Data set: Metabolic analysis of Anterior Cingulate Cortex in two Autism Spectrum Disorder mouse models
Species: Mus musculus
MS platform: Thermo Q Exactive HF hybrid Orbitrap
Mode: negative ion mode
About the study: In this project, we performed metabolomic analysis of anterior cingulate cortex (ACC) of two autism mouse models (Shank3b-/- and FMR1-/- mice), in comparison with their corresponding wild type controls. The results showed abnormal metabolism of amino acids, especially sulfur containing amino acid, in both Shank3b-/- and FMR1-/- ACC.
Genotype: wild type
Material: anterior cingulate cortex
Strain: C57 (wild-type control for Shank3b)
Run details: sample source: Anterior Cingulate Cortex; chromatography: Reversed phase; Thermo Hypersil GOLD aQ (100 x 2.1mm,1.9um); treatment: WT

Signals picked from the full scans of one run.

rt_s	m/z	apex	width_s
805	367.163	2.3e5	9
805	223.171	1.7e5	3
805	333.154	1.3e5	7
805	445.261	9.1e5	5
805	401.303	3.1e5	5
805	399.218	1.2e5	9
806	276.234	1.0e5	10
806	163.040	4.6e5	223
806	307.229	2.0e5	3
806	363.255	1.5e5	5
806	381.356	1.3e5	6
807	255.197	4.4e5	3
807	199.852	3.5e5	117
807	115.899	2.8e5	8
807	381.079	1.9e5	6
808	301.218	7.1e5	4
808	363.235	1.9e5	4
808	381.086	1.6e5	10
808	219.140	1.3e5	4
808	230.156	1.2e5	5
809	214.860	5.5e5	117
809	162.044	3.5e5	201
809	391.287	2.0e5	3
809	115.916	1.5e5	15
810	317.213	1.1e6	7
810	293.180	5.2e5	3
810	223.019	2.3e5	119
810	457.319	1.6e5	6
810	325.149	2.0e5	4
811	333.208	2.6e5	5
811	291.164	4.8e5	3
811	381.237	1.8e5	8
812	115.944	2.9e5	7
812	492.274	1.4e5	9
812	361.206	1.4e5	8
812	363.186	1.2e5	4
812	167.108	1.1e5	3
813	429.277	2.9e5	4
813	357.276	1.8e5	3
813	116.952	1.6e5	18
814	115.916	1.7e5	12
814	341.251	1.4e5	14
814	359.224	1.3e5	7
814	247.171	1.3e5	4
814	325.218	1.1e5	7
814	309.175	2.0e5	3
814	223.207	1.3e5	4
815	223.171	8.2e5	3
815	257.213	3.3e5	4
815	348.277	1.3e5	7
815	283.229	8.2e5	4
815	419.154	6.6e5	4
815	494.291	3.1e5	5
815	396.186	2.2e5	6
815	435.170	2.2e5	4
815	340.267	1.3e5	10
815	447.254	1.3e5	3
815	115.917	1.3e5	5
815	229.182	1.1e5	12
816	363.235	1.0e6	4
816	296.260	9.3e5	8
816	278.250	3.8e5	7
816	401.232	3.7e5	5
816	496.112	3.0e5	6
816	436.168	2.6e5	4
816	362.239	2.3e5	4
816	440.193	2.2e5	5
816	315.197	1.7e5	4
816	641.429	1.3e5	3
816	212.174	1.1e5	7
817	318.216	1.8e5	5
817	596.358	1.3e5	3
818	267.197	7.6e5	5
818	115.899	2.9e5	9
818	116.906	1.4e5	9
819	221.155	3.3e5	7
819	151.020	2.8e5	230
819	395.154	1.5e5	6
819	287.224	2.9e5	5
819	309.154	2.6e5	19
819	299.777	1.4e5	103
820	211.171	7.2e5	9
820	431.245	7.1e5	4
820	375.133	4.4e5	4
820	471.335	3.7e5	6
820	299.223	3.5e5	6
820	235.171	2.8e5	5
820	261.188	2.6e5	3
820	305.196	2.5e5	4
820	200.154	1.5e5	3
820	137.892	1.3e5	58
820	157.945	1.2e5	109
820	399.219	1.2e5	3
820	394.019	1.2e5	3
820	318.779	1.1e5	33
821	281.174	7.0e5	4
821	363.080	4.0e5	3
821	376.130	3.9e5	4
821	299.096	2.5e5	4
821	347.151	2.4e5	3
821	381.069	2.0e5	3
821	455.304	1.4e5	12
821	304.199	1.4e5	3
821	355.196	1.3e5	4
821	200.025	1.3e5	3
821	198.195	1.3e5	3
821	198.322	1.2e5	3
821	234.820	1.1e5	18
821	310.240	3.3e5	24
821	115.944	3.1e5	6
821	116.952	1.4e5	15
822	314.243	1.7e5	4
822	302.293	1.1e5	4
823	293.213	3.2e5	4
823	393.179	2.8e5	9
823	820.362	2.4e5	4
823	742.437	1.1e5	4
823	255.197	9.0e5	4
823	311.224	7.5e5	6
823	285.244	3.4e5	5
823	116.906	1.5e5	28
823	397.170	1.2e5	7
825	321.244	5.7e5	4
825	313.149	1.8e5	5
825	165.041	1.0e6	4
825	149.010	7.0e5	4
825	381.343	2.7e5	6
825	115.943	2.7e5	7
825	327.165	2.0e5	5
825	335.190	1.2e5	4
826	278.249	4.8e5	5
827	343.229	8.5e5	6
827	283.229	4.5e5	14
827	654.422	4.3e5	5
827	309.175	2.5e5	4
827	315.255	2.3e5	7
827	297.048	1.4e5	6
828	257.213	9.7e5	4
828	640.406	2.3e5	6
828	299.027	1.0e5	3
829	115.923	4.1e5	8
829	429.277	3.8e5	4
829	381.079	3.3e5	17
829	540.378	1.7e5	4
829	264.198	1.2e5	19
829	445.297	1.2e5	3
829	369.138	1.9e5	4
829	291.197	1.6e5	5
829	591.413	1.4e5	3
829	324.202	1.4e5	8
829	116.907	1.2e5	5
830	345.244	2.4e5	5
830	287.223	2.4e5	5
830	115.916	1.3e5	12
831	715.306	8.4e5	4
831	234.151	3.4e5	5
831	381.355	3.1e5	7
831	293.180	1.3e5	3
831	358.297	1.1e5	4
832	115.944	2.9e5	9
832	116.952	1.4e5	9
833	301.218	4.4e5	4
833	307.195	2.3e5	23
833	383.139	1.0e5	25
833	237.187	2.8e5	4
834	445.261	6.9e5	11
834	398.267	1.3e5	3
834	381.341	2.7e5	5
834	399.218	1.5e5	6
835	293.213	8.3e5	4
835	525.667	3.2e5	5
836	347.260	5.9e5	8
836	1216.168	2.3e5	6
836	115.925	1.7e5	35
836	1216.597	1.4e5	4
836	314.234	4.6e5	4
836	412.319	2.6e5	5
836	945.795	2.5e5	5
836	851.015	1.9e5	2
836	391.179	1.6e5	4
836	1419.029	1.3e5	5
836	285.245	1.2e5	4
836	306.908	1.2e5	8
836	304.911	1.1e5	5
836	547.387	1.1e5	6
837	517.355	2.5e5	6
837	1064.147	2.4e5	6
838	115.945	2.4e5	8
838	1064.021	2.3e5	8
838	945.572	2.2e5	4
838	1063.898	2.1e5	5
838	1419.199	1.8e5	3
838	1216.311	1.7e5	5
838	321.088	1.2e5	19
838	850.915	1.1e5	5
838	471.335	3.5e5	7
838	321.175	2.6e5	3
838	945.685	1.9e5	8
838	1063.769	1.6e5	8
838	279.197	1.6e5	3
